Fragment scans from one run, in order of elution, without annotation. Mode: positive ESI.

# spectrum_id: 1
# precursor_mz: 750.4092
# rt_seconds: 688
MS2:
195.005 2, 693.353 3, 695.352 1, 709.382 100, 710.287 2
710.386 45, 711.383 50, 712.387 18, 713.387 2, 750.413 2
END

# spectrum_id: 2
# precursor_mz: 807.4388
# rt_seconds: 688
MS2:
95.090 2, 137.059 2, 177.083 2, 179.112 2, 181.994 3
198.907 2, 198.975 69, 216.985 12, 222.985 2, 238.965 4
287.195 3, 356.389 2, 409.176 3, 461.229 2, 483.205 6
489.246 4, 511.242 3, 513.259 2, 709.367 2, 709.421 3
710.373 2, 737.472 2, 739.302 2, 739.454 100, 740.356 3
740.451 33, 741.462 6, 807.430 3
END

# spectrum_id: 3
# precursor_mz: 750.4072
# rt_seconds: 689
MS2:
653.317 1, 693.351 3, 695.349 1, 709.381 100, 710.384 46
711.380 51, 712.383 15, 713.386 2, 750.404 2
END

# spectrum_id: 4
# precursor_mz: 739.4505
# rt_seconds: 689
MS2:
176.994 3, 198.974 100, 199.977 4, 200.978 2, 216.983 15
273.179 3, 285.237 3, 301.211 2, 313.269 2, 409.165 4
437.203 2, 461.224 5, 462.227 1, 475.233 1, 483.207 5
489.256 3, 511.231 2, 523.468 7, 524.480 2, 605.513 2
665.407 2, 721.439 1, 736.491 1, 739.446 60
END

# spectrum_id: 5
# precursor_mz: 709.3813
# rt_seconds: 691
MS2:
149.023 5, 193.084 4, 220.102 5, 241.042 5, 251.123 4
253.120 4, 265.134 4, 281.181 4, 313.147 4, 374.999 6
439.205 8, 479.318 4, 492.279 5, 495.263 10, 496.269 9
523.471 35, 524.457 5, 524.497 5, 536.306 4, 551.328 18
607.416 8, 608.396 6, 663.466 7, 664.444 4, 693.347 10
694.352 4, 695.358 8, 709.378 100
END

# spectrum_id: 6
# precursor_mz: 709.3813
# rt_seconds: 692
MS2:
109.104 3, 137.054 4, 180.067 4, 187.037 3, 209.050 3
235.129 3, 249.183 4, 289.110 3, 371.095 3, 381.210 4
404.245 3, 495.249 5, 496.265 6, 523.467 15, 524.462 4
551.322 8, 552.348 4, 553.512 3, 607.390 3, 608.412 4
643.033 3, 663.442 7, 664.464 4, 667.332 3, 693.366 4
694.351 5, 709.378 100
END

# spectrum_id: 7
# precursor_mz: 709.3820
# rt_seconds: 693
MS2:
144.096 6, 164.009 4, 175.972 4, 194.997 6, 223.088 4
293.208 4, 337.168 4, 352.207 3, 439.225 4, 495.264 11
496.289 4, 519.278 3, 523.472 22, 538.478 4, 551.326 7
551.484 4, 552.318 4, 553.328 4, 600.136 3, 607.349 9
607.390 10, 631.431 4, 664.476 8, 693.333 9, 709.381 100
END

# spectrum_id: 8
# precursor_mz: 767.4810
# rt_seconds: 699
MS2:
101.071 5, 123.031 6, 135.121 8, 137.057 6, 143.041 5
161.022 5, 176.994 7, 181.087 6, 196.167 5, 197.062 5
198.974 100, 216.981 17, 226.953 5, 269.262 5, 287.107 5
287.203 6, 289.766 7, 302.047 6, 336.169 5, 337.164 7
423.190 5, 437.193 13, 453.236 6, 596.031 5, 639.423 5
764.723 5, 765.485 5, 767.481 55
END

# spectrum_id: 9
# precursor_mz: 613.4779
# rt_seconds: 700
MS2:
163.002 2, 179.070 2, 189.049 2, 191.095 2, 195.099 3
197.077 3, 208.104 2, 211.088 2, 221.112 3, 235.099 2
245.107 3, 280.953 1, 282.278 8, 283.284 3, 293.134 2
299.308 4, 308.057 1, 309.327 8, 310.306 18, 311.329 2
321.162 2, 329.143 2, 334.095 2, 353.185 2, 361.197 2
479.218 2, 611.281 2, 613.479 100
END

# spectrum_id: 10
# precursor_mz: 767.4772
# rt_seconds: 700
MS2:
101.049 6, 175.033 4, 187.021 5, 198.948 10, 198.976 100
209.022 5, 209.078 5, 216.982 20, 277.096 6, 284.295 7
293.133 7, 297.133 5, 301.212 4, 313.108 6, 315.229 5
329.275 6, 349.216 5, 362.918 5, 437.185 5, 451.190 6
475.234 8, 489.266 6, 511.239 12, 551.506 8, 587.506 5
650.304 4, 709.386 6, 767.489 44
END

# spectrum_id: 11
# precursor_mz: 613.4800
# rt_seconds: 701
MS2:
158.967 1, 175.099 1, 176.066 1, 177.085 2, 195.099 1
200.139 1, 234.145 1, 235.137 1, 245.109 1, 261.134 1
273.067 2, 277.131 1, 282.275 3, 283.280 1, 299.306 1
310.304 3, 311.305 3, 355.128 1, 361.197 2, 396.212 1
417.177 1, 446.201 1, 517.465 1, 611.452 1, 613.480 100
END

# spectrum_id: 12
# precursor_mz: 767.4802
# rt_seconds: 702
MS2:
123.034 7, 128.949 6, 132.963 6, 137.062 8, 156.993 8
179.067 8, 198.974 100, 216.978 9, 223.988 7, 309.134 6
329.131 6, 363.177 5, 381.302 8, 423.170 6, 497.214 9
551.504 6, 628.993 5, 633.148 6, 701.252 6, 709.392 6
765.467 8, 767.486 51
END

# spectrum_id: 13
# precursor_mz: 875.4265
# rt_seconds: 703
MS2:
181.087 6, 198.975 50, 212.208 6, 215.035 4, 216.990 4
273.189 6, 276.051 3, 279.110 4, 303.100 3, 305.162 4
306.948 3, 311.298 3, 323.110 3, 367.139 3, 412.152 5
448.370 3, 459.190 3, 479.354 3, 511.242 4, 591.499 4
736.497 3, 737.475 4, 739.270 3, 739.452 100, 740.450 46
740.624 3, 741.439 8, 766.440 3
END

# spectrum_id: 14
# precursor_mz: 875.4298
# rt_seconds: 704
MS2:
132.992 4, 158.962 3, 167.982 3, 181.077 3, 195.004 3
198.974 50, 216.981 7, 219.043 4, 226.961 3, 273.067 6
273.173 4, 293.171 5, 306.948 7, 313.270 4, 410.164 4
457.280 3, 461.231 7, 467.337 3, 477.230 3, 587.545 3
668.950 4, 737.486 4, 739.307 4, 739.363 9, 739.449 100
740.452 26, 741.440 5, 807.459 7
END

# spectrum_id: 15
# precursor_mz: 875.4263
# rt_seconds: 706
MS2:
129.986 4, 139.997 3, 181.993 4, 197.087 5, 198.975 56
204.051 4, 216.981 6, 226.954 11, 238.966 4, 277.077 4
295.110 3, 299.158 3, 301.204 4, 306.955 3, 309.162 4
379.141 4, 401.199 4, 483.207 5, 493.228 4, 585.041 4
604.521 3, 738.474 5, 739.457 100, 740.454 62, 741.461 13
742.472 4, 808.411 5, 875.437 5
END

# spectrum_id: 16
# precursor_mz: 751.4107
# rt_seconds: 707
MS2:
137.059 3, 159.033 3, 181.998 10, 193.049 3, 198.972 18
214.948 5, 234.129 3, 236.135 3, 237.116 3, 251.116 3
253.097 4, 290.990 3, 302.977 3, 352.999 3, 423.185 7
430.073 3, 437.199 4, 693.367 4, 709.282 4, 709.380 100
710.226 4, 710.320 5, 710.386 61, 711.307 4, 711.382 55
712.380 18, 713.381 4, 749.485 3
END

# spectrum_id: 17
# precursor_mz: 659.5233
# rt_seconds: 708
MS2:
95.079 6, 120.973 6, 123.045 8, 136.060 7, 161.129 7
209.081 7, 211.157 7, 219.011 7, 219.101 5, 264.126 7
288.155 6, 323.121 6, 327.069 6, 389.272 6, 421.222 8
490.967 6, 495.268 6, 499.391 6, 529.341 5, 537.441 10
537.495 19, 559.464 15, 560.446 6, 573.417 13, 574.404 8
600.428 5, 643.004 5, 659.521 100
END

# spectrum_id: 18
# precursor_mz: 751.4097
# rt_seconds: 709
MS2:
142.949 3, 158.972 3, 159.035 3, 181.998 12, 193.041 3
195.001 9, 197.006 3, 198.975 14, 207.062 3, 214.946 5
252.060 3, 352.184 5, 365.103 4, 365.186 4, 537.475 5
619.524 3, 693.337 6, 693.438 5, 694.355 3, 709.381 100
710.383 51, 711.380 43, 712.277 4, 712.383 15, 713.378 6
729.441 3, 749.030 3, 751.406 6
END

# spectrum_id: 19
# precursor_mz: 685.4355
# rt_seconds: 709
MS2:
97.108 7, 132.098 6, 162.983 5, 173.020 6, 179.098 6
195.107 6, 209.074 7, 221.133 8, 252.089 6, 269.084 5
277.118 5, 279.104 6, 325.170 6, 327.242 7, 349.198 8
408.174 7, 438.191 6, 483.276 5, 523.467 5, 563.496 6
566.508 6, 597.959 5, 619.524 14, 685.437 100
END

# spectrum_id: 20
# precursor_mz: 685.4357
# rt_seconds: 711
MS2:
111.118 5, 194.122 5, 222.087 5, 247.017 5, 248.100 6
288.208 5, 307.153 4, 313.068 5, 317.206 4, 378.341 4
411.206 4, 433.298 5, 444.971 4, 499.078 5, 517.405 4
531.445 6, 555.428 4, 619.519 31, 681.321 4, 683.625 8
685.435 100
END

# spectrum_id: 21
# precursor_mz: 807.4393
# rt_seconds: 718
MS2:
179.069 2, 198.974 77, 199.977 2, 216.986 3, 223.089 2
268.949 2, 300.338 2, 301.207 2, 302.210 2, 319.093 2
345.196 2, 437.208 2, 461.213 2, 462.232 3, 483.210 6
489.251 2, 495.258 2, 511.232 2, 579.003 2, 694.439 2
722.441 2, 736.477 2, 737.441 2, 738.501 3, 739.449 100
740.450 35, 741.451 7, 742.433 2
END

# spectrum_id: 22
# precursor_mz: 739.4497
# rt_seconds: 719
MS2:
176.990 2, 198.975 100, 199.976 4, 200.982 1, 216.985 15
273.177 2, 285.244 2, 301.211 6, 313.274 2, 409.172 4
437.205 2, 438.204 1, 461.227 4, 462.229 1, 475.245 1
483.210 4, 484.213 1, 489.262 3, 497.224 1, 511.236 3
523.471 6, 524.478 2, 665.406 1, 736.479 1, 737.502 1
739.451 63
END

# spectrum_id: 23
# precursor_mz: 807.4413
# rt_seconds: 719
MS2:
107.067 3, 119.089 2, 176.044 2, 192.040 2, 198.974 65
199.978 4, 216.983 9, 238.975 2, 273.173 2, 287.160 2
302.216 2, 356.387 2, 391.112 2, 409.175 2, 434.245 2
461.229 5, 462.220 2, 483.215 6, 511.237 4, 665.420 5
719.189 2, 737.476 2, 739.449 100, 740.366 3, 740.455 43
741.457 15, 742.449 2, 760.015 2
END

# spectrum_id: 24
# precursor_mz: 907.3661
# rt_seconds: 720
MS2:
162.055 5, 176.064 6, 198.976 95, 206.971 5, 244.159 5
273.074 6, 287.191 6, 290.144 6, 301.207 7, 361.237 5
368.006 7, 407.250 5, 409.080 5, 427.174 5, 483.213 5
495.119 5, 517.441 6, 619.011 6, 670.466 5, 693.987 6
739.336 10, 739.383 9, 739.452 100, 740.451 31, 741.474 12
753.456 6, 767.476 9, 861.341 5
END

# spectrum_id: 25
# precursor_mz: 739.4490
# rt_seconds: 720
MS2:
176.991 3, 198.974 100, 199.978 4, 216.984 10, 273.181 3
285.242 2, 301.208 5, 409.172 3, 461.224 6, 462.242 1
475.243 1, 483.203 6, 484.206 2, 489.257 3, 490.265 1
511.240 3, 523.469 7, 524.466 3, 665.402 2, 721.440 2
736.487 1, 739.449 60
END

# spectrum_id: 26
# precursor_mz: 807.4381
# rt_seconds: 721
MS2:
110.069 1, 162.912 2, 182.097 1, 198.974 64, 199.975 4
216.984 8, 238.970 2, 245.210 2, 250.920 1, 255.147 2
299.263 2, 301.209 2, 353.152 1, 409.149 1, 461.243 2
463.196 2, 483.208 4, 511.236 2, 585.439 1, 721.447 2
737.502 2, 738.485 2, 739.281 1, 739.450 100, 740.452 34
741.458 7, 742.453 2, 804.542 1
END

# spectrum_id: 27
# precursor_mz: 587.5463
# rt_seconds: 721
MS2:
123.083 6, 133.106 8, 158.107 6, 163.915 6, 189.105 5
198.012 6, 212.235 7, 225.151 6, 239.030 6, 269.140 6
283.265 6, 284.295 46, 285.292 11, 299.207 7, 300.287 20
309.153 5, 311.287 7, 318.298 7, 346.797 7, 349.237 7
353.200 8, 385.136 6, 393.148 7, 523.303 6, 584.573 14
585.554 11, 585.590 7, 587.549 100
END

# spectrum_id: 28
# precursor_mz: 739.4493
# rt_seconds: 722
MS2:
176.992 5, 198.974 100, 199.979 3, 216.983 13, 273.175 3
285.237 1, 301.209 3, 409.169 3, 437.199 3, 461.221 5
462.232 1, 483.211 4, 484.212 2, 489.256 2, 511.236 2
523.472 5, 524.475 2, 665.412 1, 736.491 1, 737.490 1
739.447 57
END

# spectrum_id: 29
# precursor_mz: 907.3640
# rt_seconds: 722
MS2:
121.098 4, 124.086 9, 198.932 6, 198.974 48, 199.984 14
200.983 5, 212.973 4, 216.988 12, 222.969 5, 226.945 5
265.141 4, 296.124 4, 333.214 4, 346.046 5, 424.224 4
475.212 4, 484.209 5, 512.244 5, 694.449 4, 739.291 5
739.340 4, 739.448 100, 740.451 41, 741.399 4, 741.456 15
767.441 5, 767.470 6, 840.712 5
END

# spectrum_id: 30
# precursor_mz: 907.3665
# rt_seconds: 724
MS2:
131.980 4, 162.064 4, 198.976 56, 212.139 3, 216.952 4
216.983 6, 217.086 4, 239.092 4, 247.132 4, 247.168 6
292.095 3, 306.125 4, 431.151 4, 461.234 3, 483.211 10
728.280 4, 739.308 4, 739.448 100, 740.012 4, 740.352 4
740.452 48, 741.468 9, 742.402 4, 767.492 8, 768.423 3
768.482 8, 788.304 4, 905.785 4
END

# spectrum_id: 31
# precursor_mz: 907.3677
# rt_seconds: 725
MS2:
147.003 3, 166.956 4, 195.009 4, 197.006 3, 198.974 62
216.989 6, 218.924 3, 253.098 3, 258.930 3, 261.128 3
274.277 3, 293.118 3, 301.200 4, 325.135 3, 409.175 4
461.226 4, 469.562 3, 483.214 3, 497.216 3, 507.076 3
721.447 5, 738.487 3, 739.357 4, 739.449 100, 740.455 46
741.457 7, 767.463 4, 862.351 3
END

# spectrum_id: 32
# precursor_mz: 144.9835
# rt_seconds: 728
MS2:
103.962 6, 105.960 5, 121.969 100, 122.970 8, 123.968 36
133.964 10, 144.985 3
END

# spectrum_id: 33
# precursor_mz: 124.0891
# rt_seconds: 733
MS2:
107.063 13, 110.087 4, 120.079 4, 121.091 7, 122.100 9
124.090 100
END

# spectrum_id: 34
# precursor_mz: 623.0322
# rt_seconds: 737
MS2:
125.994 4, 204.979 5, 269.938 6, 289.941 14, 290.923 5
329.954 5, 331.956 13, 333.948 6, 351.954 7, 353.955 7
391.973 6, 393.967 26, 395.965 5, 413.972 18, 414.962 4
415.968 16, 416.958 4, 455.986 26, 457.981 7, 475.992 24
476.991 6, 477.988 43, 478.987 5, 519.999 4, 540.006 100
541.010 15, 558.014 33, 623.030 94
END

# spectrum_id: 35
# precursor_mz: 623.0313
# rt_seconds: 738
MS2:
125.993 4, 204.977 4, 269.934 7, 287.946 4, 289.940 5
290.926 4, 291.934 4, 311.949 4, 329.956 6, 331.950 12
333.951 4, 351.958 10, 353.955 5, 373.961 4, 391.972 4
393.968 15, 411.973 4, 413.978 16, 415.974 13, 455.986 24
457.985 5, 475.996 17, 476.990 4, 477.987 37, 540.004 100
541.015 11, 558.015 25, 623.032 89
END

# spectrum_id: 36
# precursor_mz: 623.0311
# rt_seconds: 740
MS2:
125.995 5, 204.978 6, 247.928 5, 274.933 5, 287.946 6
289.945 5, 291.940 5, 292.919 5, 331.951 12, 351.961 13
352.954 4, 353.955 4, 371.965 5, 393.970 18, 395.968 6
413.976 19, 415.974 10, 455.987 24, 457.984 8, 475.994 23
476.997 4, 477.989 36, 478.989 6, 540.005 100, 541.010 13
558.015 30, 559.018 5, 623.031 88
END

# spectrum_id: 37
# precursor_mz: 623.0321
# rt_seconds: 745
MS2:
125.994 5, 204.975 4, 245.935 5, 269.938 6, 274.929 5
287.946 5, 289.942 10, 290.925 5, 291.940 5, 329.957 7
331.951 14, 333.945 6, 351.957 9, 353.956 6, 373.964 6
393.968 26, 395.966 6, 413.975 17, 415.971 15, 455.986 20
457.983 6, 475.992 25, 477.988 45, 478.984 7, 540.006 100
541.008 14, 558.016 35, 623.031 85
END

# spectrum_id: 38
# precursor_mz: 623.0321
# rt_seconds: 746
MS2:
125.994 7, 269.939 6, 287.947 5, 289.942 7, 291.937 4
292.921 4, 311.947 4, 329.957 4, 331.952 12, 333.946 5
351.959 9, 352.943 4, 353.955 6, 373.964 4, 393.971 23
395.962 4, 413.977 16, 415.970 17, 416.955 4, 455.986 22
457.982 6, 475.991 19, 477.990 37, 478.980 5, 540.005 100
541.010 13, 558.017 34, 623.033 83
END

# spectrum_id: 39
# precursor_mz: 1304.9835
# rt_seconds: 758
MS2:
278.888 2, 540.988 2, 562.009 2, 582.017 7, 599.928 2
602.026 5, 622.021 3, 637.950 4, 643.931 2, 661.949 2
663.947 5, 681.960 12, 683.861 2, 683.952 28, 684.939 4
685.947 12, 701.851 4, 701.962 100, 702.964 18, 703.961 51
704.959 6, 705.980 2, 711.955 12, 712.969 3, 713.956 6
724.985 2, 726.970 2, 1304.973 2
END

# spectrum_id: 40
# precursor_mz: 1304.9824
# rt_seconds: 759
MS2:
282.883 2, 540.991 2, 560.992 5, 582.018 12, 583.009 2
602.029 9, 622.029 2, 637.949 5, 639.958 2, 663.947 4
665.945 4, 681.957 14, 682.962 3, 683.953 40, 684.951 8
685.949 10, 686.950 2, 701.961 100, 702.967 18, 703.963 57
704.962 8, 705.988 2, 711.959 16, 712.942 3, 713.963 7
724.974 4, 726.967 2, 1304.973 3
END

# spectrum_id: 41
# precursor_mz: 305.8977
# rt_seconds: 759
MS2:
136.957 5, 158.072 5, 172.859 9, 190.880 12, 194.033 6
198.914 6, 200.874 5, 208.886 22, 214.893 8, 215.897 6
220.912 11, 221.914 5, 222.866 6, 224.895 13, 225.895 9
226.862 10, 226.891 100, 227.897 7, 235.878 7, 235.923 5
248.876 5, 253.873 8, 254.887 10, 276.893 6, 282.879 7
283.843 5, 285.332 6, 303.307 7
END

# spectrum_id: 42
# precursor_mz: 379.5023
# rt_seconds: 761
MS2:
113.966 13, 115.961 35, 116.963 16, 132.978 11, 133.973 100
134.972 11, 149.986 8, 151.983 37, 175.982 14, 204.858 8
210.916 11, 230.887 11, 241.868 10, 245.942 10, 247.931 11
258.882 11, 270.918 8, 274.909 9, 280.835 10, 298.970 15
311.946 10, 319.990 10, 331.209 10, 331.968 8, 337.196 8
344.789 8, 354.179 10, 371.966 9
END

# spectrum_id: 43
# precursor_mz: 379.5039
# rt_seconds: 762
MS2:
113.968 10, 115.962 31, 133.972 100, 151.982 36, 175.980 12
201.979 12, 204.970 9, 230.896 14, 262.315 7, 266.907 7
275.991 7, 277.961 9, 277.980 10, 289.944 8, 296.899 7
300.989 7, 309.962 9, 311.947 7, 329.935 7, 331.147 7
331.954 17, 333.954 13, 334.864 7, 351.953 19, 374.070 7
375.959 26
END

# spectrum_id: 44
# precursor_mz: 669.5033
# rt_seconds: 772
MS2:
264.918 3, 266.901 3, 268.919 3, 284.924 5, 287.891 3
395.957 3, 414.767 3, 461.884 3, 477.979 5, 514.357 3
518.003 3, 537.328 3, 540.013 7, 541.007 4, 551.755 3
557.981 3, 576.643 3, 582.034 3, 602.032 16, 621.954 4
622.028 100, 623.027 14, 624.031 7, 628.974 3, 635.612 3
641.001 3, 648.986 6, 657.970 3
END

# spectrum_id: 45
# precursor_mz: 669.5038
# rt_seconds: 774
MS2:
174.001 3, 268.918 2, 371.967 3, 416.946 3, 431.782 2
431.839 3, 446.269 4, 448.833 3, 505.329 2, 539.963 4
540.003 10, 566.765 3, 582.013 2, 602.028 13, 603.015 3
621.799 3, 622.028 100, 623.027 13, 624.034 7, 648.971 4
657.981 3
END

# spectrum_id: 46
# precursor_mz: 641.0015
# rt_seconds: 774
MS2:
210.961 12, 379.728 11, 419.270 12, 435.836 14, 540.001 14
582.013 10, 592.675 10, 602.021 100, 622.035 12
END

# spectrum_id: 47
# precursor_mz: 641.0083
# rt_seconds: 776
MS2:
161.061 17, 409.887 26, 468.830 16, 470.931 17, 475.980 19
498.339 22, 582.020 20, 602.023 100, 603.010 16, 622.054 18
637.977 21
END

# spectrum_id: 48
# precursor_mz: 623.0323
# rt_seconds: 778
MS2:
125.993 4, 269.937 5, 274.933 4, 287.945 6, 289.942 8
290.926 4, 291.939 5, 329.957 6, 331.953 14, 333.950 5
351.959 9, 353.955 5, 373.962 4, 393.969 26, 395.966 5
411.979 4, 413.976 13, 415.972 15, 455.988 21, 457.983 6
475.993 25, 477.989 42, 478.989 5, 540.006 100, 541.009 12
558.018 37, 559.023 5, 623.034 89
END

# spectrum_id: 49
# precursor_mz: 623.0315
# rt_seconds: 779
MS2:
125.995 5, 204.975 4, 269.936 6, 287.944 5, 289.942 7
290.927 5, 291.938 5, 311.947 4, 331.952 10, 333.948 3
351.958 10, 352.940 4, 353.953 4, 393.969 24, 395.965 5
411.981 3, 413.976 18, 415.972 14, 455.987 21, 457.980 7
475.992 22, 477.988 39, 478.983 4, 540.005 100, 541.008 11
558.016 33, 559.019 4, 623.032 88
END

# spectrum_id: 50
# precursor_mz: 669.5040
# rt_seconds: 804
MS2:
306.985 7, 393.966 6, 513.238 6, 539.974 9, 540.003 12
558.011 6, 601.948 5, 602.034 31, 610.784 5, 621.949 9
622.030 100, 623.026 23, 624.049 7, 638.981 5, 648.993 7
650.981 5
END

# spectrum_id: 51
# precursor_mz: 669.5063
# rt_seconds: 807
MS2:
276.864 5, 297.022 5, 344.890 5, 421.941 6, 477.995 9
519.010 6, 602.014 12, 604.882 5, 621.926 7, 622.025 100
623.024 24, 639.991 5, 644.027 6, 648.997 6
END

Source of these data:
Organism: Bacillus subtilis
Mass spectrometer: maXis
Run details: strain: EA-CB0015; genotype: morphotype S
Title: Morphotypes of Bacillus subtilis EA-CB0015
